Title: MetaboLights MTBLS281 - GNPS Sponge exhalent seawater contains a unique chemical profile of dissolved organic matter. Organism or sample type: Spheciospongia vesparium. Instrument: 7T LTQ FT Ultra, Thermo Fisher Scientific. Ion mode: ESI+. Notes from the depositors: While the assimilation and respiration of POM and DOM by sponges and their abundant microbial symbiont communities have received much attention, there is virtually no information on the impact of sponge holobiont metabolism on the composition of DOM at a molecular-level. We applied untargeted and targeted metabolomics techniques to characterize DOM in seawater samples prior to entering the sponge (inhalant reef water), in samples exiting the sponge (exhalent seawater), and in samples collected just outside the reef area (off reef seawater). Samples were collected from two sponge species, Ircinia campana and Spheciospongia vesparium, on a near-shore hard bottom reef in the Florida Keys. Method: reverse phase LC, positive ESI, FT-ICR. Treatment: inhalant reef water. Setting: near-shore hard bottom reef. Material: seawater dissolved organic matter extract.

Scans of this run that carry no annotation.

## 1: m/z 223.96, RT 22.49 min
m [8–33 %]:
177.0546 178.0894 163.0823 181.0077 179.2261 195.0803
s [> 33 %]:
206.0472 165.0118 204.9852 182.8763

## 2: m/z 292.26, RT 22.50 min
w [≤ 8 %]:
246.2156 248.2347 264.1090 230.2243 250.0860 251.0341 234.0146
m [8–33 %]:
275.1537
s [> 33 %]:
219.0929 274.1186

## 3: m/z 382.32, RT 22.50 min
w [≤ 8 %]:
323.1400 347.2914 354.1062
m [8–33 %]:
322.2661 290.3557 336.7694 256.0894 364.9206 335.9968
s [> 33 %]:
364.0654

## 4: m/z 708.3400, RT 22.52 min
m [8–33 %]:
678.0513 582.4891 626.5297 677.0540 670.5443 636.7328 624.0059
s [> 33 %]:
690.0742 651.1578 535.3565

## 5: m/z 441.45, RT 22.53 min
w [≤ 8 %]:
413.1721
m [8–33 %]:
405.2907 424.1868 395.0952 379.9283 398.3192 381.2325 351.1714 397.4158
s [> 33 %]:
423.0882

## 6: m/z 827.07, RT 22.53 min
m [8–33 %]:
791.4448 500.0901 637.2634
s [> 33 %]:
809.1332 808.1807 726.7240 817.7521 766.5699 796.5336 396.3001

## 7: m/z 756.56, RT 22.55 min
m [8–33 %]:
720.1941 264.1818 485.0528 596.9815
s [> 33 %]:
738.3820 739.2170 432.2149 700.3024 721.4014 685.1627

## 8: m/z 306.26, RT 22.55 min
w [≤ 8 %]:
279.2033 262.0701 234.0704 285.9255 249.1806 228.0965
m [8–33 %]:
264.2605 260.0828
s [> 33 %]:
288.1004 289.0956

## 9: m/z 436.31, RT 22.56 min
m [8–33 %]:
391.1786 390.2873 392.2306 400.1780 401.2242 375.2130 394.0688 377.2332
s [> 33 %]:
418.1611 419.0648

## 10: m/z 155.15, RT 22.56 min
w [≤ 8 %]:
126.0225 110.0284 81.0495 110.9697
m [8–33 %]:
112.9011 108.8734 137.9843 127.1296
s [> 33 %]:
72.9513 137.0867

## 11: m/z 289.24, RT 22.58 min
w [≤ 8 %]:
232.9670
m [8–33 %]:
272.1058 243.2358 229.0501 189.0207 247.0080 261.0533 245.0890 244.0607
s [> 33 %]:
271.0774

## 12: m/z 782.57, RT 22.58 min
s [> 33 %]:
764.2248 760.5713 765.1008 762.2442 599.7117 496.3368 448.1940 572.4128 703.3825 682.1832

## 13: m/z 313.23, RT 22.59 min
w [≤ 8 %]:
241.1710 270.2573 229.0138
m [8–33 %]:
296.0511 267.0963 269.0998 277.1412 268.2079 252.9502
s [> 33 %]:
295.0620

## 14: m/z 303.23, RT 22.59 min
w [≤ 8 %]:
261.2149 233.0545
m [8–33 %]:
257.1998 243.2479 285.9776 267.1970 229.1215 245.1735 275.2162
s [> 33 %]:
285.0770

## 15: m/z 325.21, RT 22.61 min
w [≤ 8 %]:
183.1805 279.1487 283.1261 307.9883
m [8–33 %]:
268.1502 239.1827 221.0787 289.1588
s [> 33 %]:
269.1542 307.0517

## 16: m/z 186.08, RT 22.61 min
w [≤ 8 %]:
116.0085 158.1142 98.1359 142.0404
m [8–33 %]:
144.0086 125.9608 126.9709 138.0190 169.0584
s [> 33 %]:
167.9869

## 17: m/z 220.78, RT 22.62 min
m [8–33 %]:
179.1765 204.2005 161.1127 193.1659 175.1241 177.1041 162.1272 192.1384
s [> 33 %]:
203.0288 202.0677

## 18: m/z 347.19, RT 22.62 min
w [≤ 8 %]:
315.0446 201.1054 305.2252
m [8–33 %]:
301.1215 328.3724 330.3076 311.1552 303.2302 145.9966
s [> 33 %]:
329.1194

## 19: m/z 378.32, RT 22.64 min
w [≤ 8 %]:
334.2889 346.1423 319.1624
m [8–33 %]:
288.8742 343.1788 333.1798 342.2158 145.0364
s [> 33 %]:
360.2041 361.0605

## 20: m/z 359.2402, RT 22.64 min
w [≤ 8 %]:
298.1005
m [8–33 %]:
343.1276 300.0812 316.3149 314.1682 341.2758 315.0767 296.0185 332.3672
s [> 33 %]:
342.1369

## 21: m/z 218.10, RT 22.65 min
m [8–33 %]:
176.8904 176.1515 200.9413 161.9749 175.0466 190.2042
s [> 33 %]:
200.0167 167.9458 185.9990 126.0472

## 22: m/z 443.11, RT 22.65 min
w [≤ 8 %]:
383.2793 379.1939 398.0320 426.2125
m [8–33 %]:
407.1625 399.2187 397.1035 297.1562
s [> 33 %]:
425.1700 424.1623

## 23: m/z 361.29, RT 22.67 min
w [≤ 8 %]:
342.1772 217.0673 315.0815 316.9612 328.9432
m [8–33 %]:
344.2680 325.1875 303.0759 316.2107
s [> 33 %]:
343.1221

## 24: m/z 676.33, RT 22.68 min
m [8–33 %]:
548.1433 634.8134 612.8676
s [> 33 %]:
657.9303 657.2280 529.9716 659.1558 639.1367 629.5912 558.4792

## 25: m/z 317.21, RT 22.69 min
w [≤ 8 %]:
257.1750 243.1883 261.0884 275.2067
m [8–33 %]:
271.1820 205.1583 289.2151 300.1385 281.1771
s [> 33 %]:
299.1206

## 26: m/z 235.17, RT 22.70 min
w [≤ 8 %]:
194.0836 207.1824 218.1772 192.2245
m [8–33 %]:
199.1530 193.1135 174.9900
s [> 33 %]:
217.0857 179.0554 189.1422

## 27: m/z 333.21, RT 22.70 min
w [≤ 8 %]:
285.1369 277.1626 273.1091 289.1158
m [8–33 %]:
297.1833 287.1589 316.1028 303.1805 301.2330
s [> 33 %]:
315.1387

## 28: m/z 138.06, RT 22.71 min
w [≤ 8 %]:
117.9949
m [8–33 %]:
110.0600 120.9533 111.0997 120.0537 117.0189
s [> 33 %]:
95.9359 96.9769

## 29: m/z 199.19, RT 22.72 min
m [8–33 %]:
171.0783 163.1292 82.9451 80.9378 96.1158 128.9676 157.0949 98.0621 182.0683
s [> 33 %]:
181.0401

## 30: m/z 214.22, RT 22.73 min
w [≤ 8 %]:
168.0788 185.9614 197.0829 73.9632 154.0068 192.9667
m [8–33 %]:
172.8271
s [> 33 %]:
130.0823 158.0099 196.0522

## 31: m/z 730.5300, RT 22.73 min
m [8–33 %]:
712.8510
s [> 33 %]:
712.3054 650.5253 685.0283 411.7744 568.5491 548.4455 477.3941 569.1412 661.2689

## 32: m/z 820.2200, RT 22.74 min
m [8–33 %]:
730.5601 296.1227 811.9080
s [> 33 %]:
802.2460 801.2054 658.2201 773.6684 775.4948 626.4919 556.2296

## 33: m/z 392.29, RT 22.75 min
m [8–33 %]:
347.1221 149.8613 356.1275 346.3408 303.2502 347.9379 360.1554
s [> 33 %]:
374.1369 148.9788 375.0930

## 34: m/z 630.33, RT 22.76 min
m [8–33 %]:
611.4868 599.6653 380.1539 594.0023 567.3846 551.7585 587.1614
s [> 33 %]:
612.1700 586.2531 613.0428

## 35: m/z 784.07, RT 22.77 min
s [> 33 %]:
657.2845 765.4633 766.3082 740.3484 609.5194 735.2706 711.7261 756.1395 737.3122 642.2359

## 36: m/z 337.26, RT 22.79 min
w [≤ 8 %]:
309.1721 305.1324 275.3040 279.1677
m [8–33 %]:
301.0556 291.1453 320.2086 292.0188 293.1323
s [> 33 %]:
319.0849

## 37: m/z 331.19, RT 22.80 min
w [≤ 8 %]:
225.2530 271.2807 247.1572 257.0655
m [8–33 %]:
314.1188 303.1278 285.1570 295.1575 289.1070
s [> 33 %]:
313.0977

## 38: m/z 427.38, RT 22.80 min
m [8–33 %]:
269.0325 286.9966 391.1429 383.1382 343.1817 392.3036 410.2462 366.1979 371.1107
s [> 33 %]:
409.1539

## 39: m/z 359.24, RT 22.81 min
w [≤ 8 %]:
316.2918 315.0451
m [8–33 %]:
342.3056 313.1770 323.0534 231.1475 301.1561 299.1676 314.1557
s [> 33 %]:
341.1854

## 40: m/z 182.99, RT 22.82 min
m [8–33 %]:
138.9406 155.0775 123.0946 104.9352 166.0443 140.1494 140.8188 173.9499
s [> 33 %]:
165.0888 136.9754

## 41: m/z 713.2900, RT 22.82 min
m [8–33 %]:
585.4246 669.4650 401.2093 538.9755
s [> 33 %]:
695.2020 696.2098 677.3365 576.5750 507.3113 467.1073

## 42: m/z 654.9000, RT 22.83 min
m [8–33 %]:
593.2905 577.2261 618.5578 619.5530 610.1951 527.3510
s [> 33 %]:
636.0729 609.2930 636.9423 605.1012

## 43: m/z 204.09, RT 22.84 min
w [≤ 8 %]:
143.9461 162.0386 187.1001 176.0890
m [8–33 %]:
189.1111 138.0386
s [> 33 %]:
185.9993 125.9332 167.9732

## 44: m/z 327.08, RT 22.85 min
w [≤ 8 %]:
228.1354 251.0252 308.1591 153.1108 270.1939
m [8–33 %]:
232.9725 309.1552 214.9940 229.1414
s [> 33 %]:
327.0753

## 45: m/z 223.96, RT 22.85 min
m [8–33 %]:
177.9798 163.0327 177.0524 179.0900 208.2508 163.9302
s [> 33 %]:
205.0697 182.9098 206.0650 165.0693

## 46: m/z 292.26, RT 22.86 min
w [≤ 8 %]:
264.0753 265.2784 246.1090 271.3066 232.1935 248.1796 259.8297
m [8–33 %]:
275.0519
s [> 33 %]:
219.1489 274.1701

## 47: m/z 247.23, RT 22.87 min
m [8–33 %]:
201.0807 219.0446 106.9287 203.0670 124.0140 187.1550 191.0844 205.2314 232.2265
s [> 33 %]:
229.1033

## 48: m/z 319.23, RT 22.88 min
w [≤ 8 %]:
237.1714 275.0920 206.9521 192.1419
m [8–33 %]:
273.2203 283.0303 302.2323 276.9208 259.2503
s [> 33 %]:
301.1336

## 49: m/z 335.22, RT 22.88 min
w [≤ 8 %]:
273.2072 195.0945 307.3022 275.1259
m [8–33 %]:
289.0021 318.1913 305.1499 291.1253
s [> 33 %]:
317.1172 299.1283

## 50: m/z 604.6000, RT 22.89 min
m [8–33 %]:
576.2535 569.0912 477.0134 364.0937 421.0591 560.2759
s [> 33 %]:
587.2259 586.2519 561.3055 559.3295

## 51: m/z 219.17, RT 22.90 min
w [≤ 8 %]:
177.0339 175.1952 160.9229 159.1086 191.1169 120.8554 163.1786 178.0594
m [8–33 %]:
201.0867
s [> 33 %]:
203.0941

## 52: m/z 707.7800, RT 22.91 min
m [8–33 %]:
690.2457 671.4565 661.2288 411.3242 664.0745 356.1004 547.1241 618.0121 364.9819
s [> 33 %]:
689.4446

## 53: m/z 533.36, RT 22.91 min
m [8–33 %]:
497.1938 405.4956 487.1451 489.3424 471.4068 488.1310 350.8927 462.2314
s [> 33 %]:
515.2122 516.0927

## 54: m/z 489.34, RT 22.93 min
w [≤ 8 %]:
457.0037 362.1353 452.8750 331.2079
m [8–33 %]:
472.2398 453.4688 445.2366 443.1182 444.1273
s [> 33 %]:
471.1109

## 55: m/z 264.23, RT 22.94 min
w [≤ 8 %]:
108.9893 219.1601 135.0936
m [8–33 %]:
218.1384 149.0090 236.1073 246.9557 95.1205
s [> 33 %]:
205.0961 246.0524

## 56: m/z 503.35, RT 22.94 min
m [8–33 %]:
486.2567 467.1550 484.5708 441.1851 337.2399 290.3191 331.3381 474.2176
s [> 33 %]:
485.1858 503.3524

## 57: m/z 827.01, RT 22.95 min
s [> 33 %]:
808.4114 782.2151 785.6756 809.3632 763.3917 633.5950 432.3019 413.2380 699.0597 603.0952

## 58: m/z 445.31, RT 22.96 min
w [≤ 8 %]:
373.0902 414.9911
m [8–33 %]:
428.1292 386.8931 401.3590 413.2613 417.2549 400.6752 399.9192
s [> 33 %]:
427.1185

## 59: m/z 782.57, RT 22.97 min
m [8–33 %]:
621.8350 578.9907 724.6002 600.2839 320.6781 737.3757
s [> 33 %]:
764.1290 782.5657 654.9069 738.9819

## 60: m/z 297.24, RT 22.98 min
w [≤ 8 %]:
282.2119 252.0506
m [8–33 %]:
241.0450 251.0232 280.0840 264.9787 261.0833 237.2043 269.1906
s [> 33 %]:
279.0106
